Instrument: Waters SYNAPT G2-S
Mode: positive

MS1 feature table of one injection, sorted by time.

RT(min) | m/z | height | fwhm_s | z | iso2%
13.49 | 105.027 | 4.3e2 | 38 | - | -
13.49 | 397.275 | 3.3e2 | 21 | - | -
13.49 | 577.385 | 3.2e2 | 21 | - | -
13.49 | 610.200 | 3.1e2 | 19 | - | -
13.52 | 68.042 | 4.7e2 | 88 | - | -
13.52 | 425.336 | 4.1e2 | 15 | - | -
13.55 | 250.175 | 4.4e2 | 33 | - | -
13.55 | 437.297 | 3.5e2 | 13 | - | -
13.55 | 413.296 | 2.5e2 | 13 | - | -
13.55 | 117.063 | 2.5e2 | 33 | - | -
13.59 | 419.322 | 4.6e2 | 87 | - | -
13.59 | 164.076 | 4.3e2 | 59 | - | -
13.59 | 119.053 | 3.7e2 | 34 | - | -
13.59 | 205.141 | 2.6e2 | 17 | - | -
13.62 | 733.580 | 4.8e2 | 29 | - | -
13.62 | 656.565 | 4.7e2 | 23 | - | -
13.62 | 591.234 | 3.9e2 | 71 | - | -
13.62 | 734.564 | 3.9e2 | 19 | 1 | -
13.62 | 460.203 | 2.7e2 | 15 | - | -
13.62 | 228.230 | 2.4e2 | 36 | - | -
13.65 | 185.076 | 4.3e2 | 13 | - | -
13.65 | 152.095 | 4.0e2 | 49 | - | -
13.65 | 283.079 | 3.7e2 | 68 | - | -
13.65 | 230.137 | 3.7e2 | 29 | - | -
13.65 | 174.144 | 3.4e2 | 106 | - | -
13.65 | 232.153 | 3.1e2 | 27 | - | -
13.65 | 194.099 | 2.6e2 | 15 | - | -
13.71 | 206.099 | 4.2e2 | 49 | - | -
13.71 | 82.058 | 3.9e2 | 15 | - | -
13.71 | 717.590 | 3.5e2 | 40 | - | -
13.71 | 661.491 | 3.3e2 | 21 | - | -
13.71 | 579.552 | 3.1e2 | 46 | - | -
13.74 | 678.501 | 4.4e2 | 31 | - | -
13.74 | 614.471 | 4.2e2 | 25 | - | -
13.74 | 535.265 | 4.0e2 | 25 | - | -
13.74 | 295.201 | 4.0e2 | 60 | - | -
13.74 | 425.332 | 3.8e2 | 19 | - | -
13.74 | 228.122 | 3.0e2 | 19 | - | -
13.74 | 537.184 | 2.7e2 | 27 | - | -
13.74 | 149.088 | 2.7e2 | 30 | - | -
13.77 | 355.073 | 4.7e2 | 49 | - | -
13.77 | 166.128 | 4.6e2 | 95 | - | -
13.77 | 133.081 | 3.4e2 | 10 | - | -
13.77 | 429.095 | 3.3e2 | 29 | - | -
13.77 | 483.381 | 2.9e2 | 38 | - | -
13.81 | 479.284 | 3.8e2 | 42 | - | -
13.81 | 469.342 | 3.6e2 | 19 | - | -
13.81 | 220.116 | 3.3e2 | 21 | - | -
13.81 | 241.881 | 2.5e2 | 27 | - | -
13.81 | 78.992 | 2.3e2 | 13 | - | -
13.84 | 678.471 | 4.7e2 | 15 | - | -
13.84 | 154.128 | 4.3e2 | 78 | - | -
13.84 | 281.051 | 3.9e2 | 62 | - | -
13.84 | 221.146 | 3.6e2 | 13 | - | -
13.84 | 539.927 | 3.4e2 | 19 | - | -
13.84 | 949.781 | 3.0e2 | 19 | - | -
13.84 | 227.101 | 2.7e2 | 32 | - | -
13.84 | 99.048 | 2.5e2 | 17 | - | -
13.87 | 199.093 | 3.8e2 | 13 | - | -
13.87 | 703.482 | 3.1e2 | 21 | - | -
13.87 | 354.289 | 3.1e2 | 27 | - | -
13.87 | 369.358 | 2.8e2 | 13 | - | -
13.93 | 661.521 | 4.3e2 | 33 | - | -
13.93 | 159.061 | 4.1e2 | 38 | - | -
13.93 | 162.072 | 3.7e2 | 45 | - | -
13.93 | 552.656 | 3.3e2 | 21 | - | -
13.93 | 126.060 | 3.1e2 | 58 | - | -
13.93 | 656.554 | 3.0e2 | 25 | - | -
13.96 | 313.275 | 4.7e2 | 45 | - | -
13.96 | 241.116 | 4.1e2 | 21 | - | -
13.96 | 137.086 | 4.0e2 | 34 | - | -
13.96 | 703.527 | 4.0e2 | 27 | - | -
13.96 | 789.643 | 3.5e2 | 29 | - | -
13.96 | 129.048 | 3.5e2 | 13 | - | -
13.96 | 133.070 | 3.5e2 | 36 | - | -
13.96 | 143.975 | 2.9e2 | 21 | - | -
14.00 | 229.139 | 4.5e2 | 15 | - | -
14.00 | 457.302 | 4.1e2 | 35 | - | -
14.00 | 397.275 | 3.8e2 | 31 | - | -
14.00 | 455.347 | 3.8e2 | 27 | - | -
14.00 | 327.205 | 3.0e2 | 17 | - | -
14.00 | 685.228 | 2.7e2 | 41 | - | -
14.00 | 751.606 | 2.7e2 | 17 | - | -
14.03 | 620.529 | 4.8e2 | 19 | - | -
14.03 | 670.584 | 4.5e2 | 78 | - | -
14.03 | 180.108 | 4.5e2 | 34 | - | -
14.03 | 977.847 | 4.0e2 | 11 | - | -
14.03 | 713.553 | 3.6e2 | 15 | - | -
14.03 | 350.257 | 3.4e2 | 38 | - | -
14.03 | 435.206 | 3.3e2 | 32 | - | -
14.03 | 978.836 | 2.8e2 | 41 | - | -
14.06 | 698.613 | 4.2e2 | 25 | - | -
14.06 | 114.084 | 3.6e2 | 25 | - | -
14.06 | 201.109 | 3.6e2 | 26 | - | -
14.06 | 283.261 | 3.4e2 | 25 | - | -
14.06 | 565.582 | 3.3e2 | 20 | - | -
14.06 | 787.615 | 3.0e2 | 28 | - | -
14.06 | 242.114 | 2.5e2 | 33 | - | -
14.06 | 397.300 | 2.3e2 | 21 | - | -
14.06 | 249.182 | 2.2e2 | 13 | - | -
14.12 | 121.057 | 4.3e2 | 61 | - | -
14.12 | 817.581 | 3.3e2 | 17 | - | -
14.12 | 275.163 | 3.2e2 | 18 | - | -
14.15 | 367.267 | 3.9e2 | 19 | - | -
14.15 | 250.176 | 3.8e2 | 29 | - | -
14.15 | 168.108 | 3.2e2 | 24 | - | -
14.15 | 548.440 | 3.1e2 | 20 | - | -
14.15 | 439.349 | 3.0e2 | 15 | - | -
14.15 | 255.133 | 3.0e2 | 11 | - | -
14.15 | 262.178 | 2.5e2 | 21 | - | -
14.19 | 215.099 | 4.5e2 | 25 | - | -
14.19 | 846.683 | 4.4e2 | 15 | - | -
14.19 | 96.074 | 3.3e2 | 10 | - | -
14.19 | 700.599 | 2.8e2 | 21 | - | -
14.19 | 322.181 | 2.8e2 | 17 | - | -
14.19 | 354.289 | 2.6e2 | 13 | - | -
14.22 | 656.568 | 4.7e2 | 18 | - | -
14.22 | 775.613 | 4.1e2 | 31 | - | -
14.22 | 1021.273 | 3.9e2 | 16 | - | -
14.22 | 703.564 | 3.8e2 | 16 | - | -
14.22 | 526.408 | 3.7e2 | 30 | - | -
14.22 | 225.109 | 3.6e2 | 20 | - | -
14.22 | 577.222 | 3.2e2 | 27 | - | -
14.22 | 665.424 | 3.2e2 | 13 | - | -
14.22 | 603.542 | 2.9e2 | 29 | - | -
14.22 | 718.537 | 2.9e2 | 20 | - | -
14.22 | 577.498 | 2.0e2 | 16 | - | -
14.25 | 236.167 | 4.8e2 | 25 | - | -
14.25 | 214.105 | 4.1e2 | 65 | - | -
14.25 | 717.592 | 3.2e2 | 10 | - | -
14.25 | 164.123 | 2.3e2 | 18 | - | -
14.28 | 993.816 | 4.1e2 | 16 | - | -
14.28 | 244.124 | 3.9e2 | 16 | - | -
14.28 | 751.594 | 3.6e2 | 22 | - | -
14.28 | 759.586 | 3.5e2 | 33 | - | -
14.28 | 905.759 | 3.4e2 | 29 | - | -
14.28 | 150.082 | 2.7e2 | 25 | - | -
14.34 | 427.289 | 4.7e2 | 38 | - | -
14.34 | 731.547 | 4.5e2 | 14 | - | -
14.34 | 813.632 | 2.8e2 | 16 | - | -
14.37 | 351.103 | 4.0e2 | 36 | - | -
14.37 | 676.544 | 3.9e2 | 14 | - | -
14.37 | 119.054 | 2.0e2 | 18 | - | -
14.39 | 749.563 | 4.3e2 | 23 | - | -
14.39 | 232.808 | 4.2e2 | 12 | - | -
14.39 | 785.310 | 3.9e2 | 19 | - | -
14.39 | 241.065 | 3.9e2 | 32 | - | -
14.39 | 381.183 | 3.9e2 | 15 | - | -
14.39 | 309.185 | 3.8e2 | 29 | - | -
14.39 | 757.572 | 3.7e2 | 12 | - | -
14.39 | 787.625 | 3.4e2 | 8 | - | -
14.42 | 703.514 | 4.8e2 | 27 | - | -
14.42 | 200.858 | 4.8e2 | 14 | - | -
14.42 | 551.514 | 4.5e2 | 19 | - | -
14.42 | 485.317 | 4.4e2 | 27 | - | -
14.42 | 150.971 | 3.9e2 | 12 | - | -
14.42 | 789.640 | 3.9e2 | 10 | - | -
14.42 | 591.352 | 3.7e2 | 17 | - | -
14.42 | 690.563 | 2.4e2 | 23 | - | -
14.42 | 114.085 | 2.3e2 | 26 | - | -
14.44 | 226.948 | 4.0e2 | 10 | - | -
14.44 | 394.878 | 3.8e2 | 8 | - | -
14.44 | 365.208 | 3.6e2 | 14 | - | -
14.44 | 139.080 | 3.3e2 | 19 | - | -
14.44 | 635.407 | 3.2e2 | 7 | - | -
14.44 | 824.351 | 3.2e2 | 46 | - | -
14.44 | 835.606 | 2.9e2 | 14 | - | -
14.44 | 663.446 | 2.6e2 | 14 | - | -
14.44 | 94.058 | 2.5e2 | 23 | - | -
14.45 | 229.119 | 4.2e2 | 10 | - | -
14.45 | 327.201 | 3.7e2 | 8 | - | -
14.45 | 773.552 | 3.6e2 | 9 | - | -
14.45 | 457.300 | 3.6e2 | 13 | - | -
14.45 | 637.418 | 3.4e2 | 12 | - | -
14.47 | 476.178 | 4.6e2 | 12 | - | -
14.47 | 139.117 | 3.8e2 | 11 | - | -
14.47 | 142.092 | 3.6e2 | 29 | - | -
14.47 | 411.148 | 3.3e2 | 23 | - | -
14.47 | 368.275 | 2.9e2 | 19 | - | -
14.60 | 99.952 | 4.0e2 | 8 | - | -
14.60 | 133.969 | 2.9e2 | 13 | - | -
14.63 | 88.995 | 3.8e2 | 18 | - | -
14.63 | 97.946 | 2.7e2 | 13 | - | -
14.66 | 183.957 | 3.5e2 | 12 | - | -
14.66 | 199.144 | 2.9e2 | 38 | - | -
14.81 | 114.950 | 2.0e2 | 9 | - | -
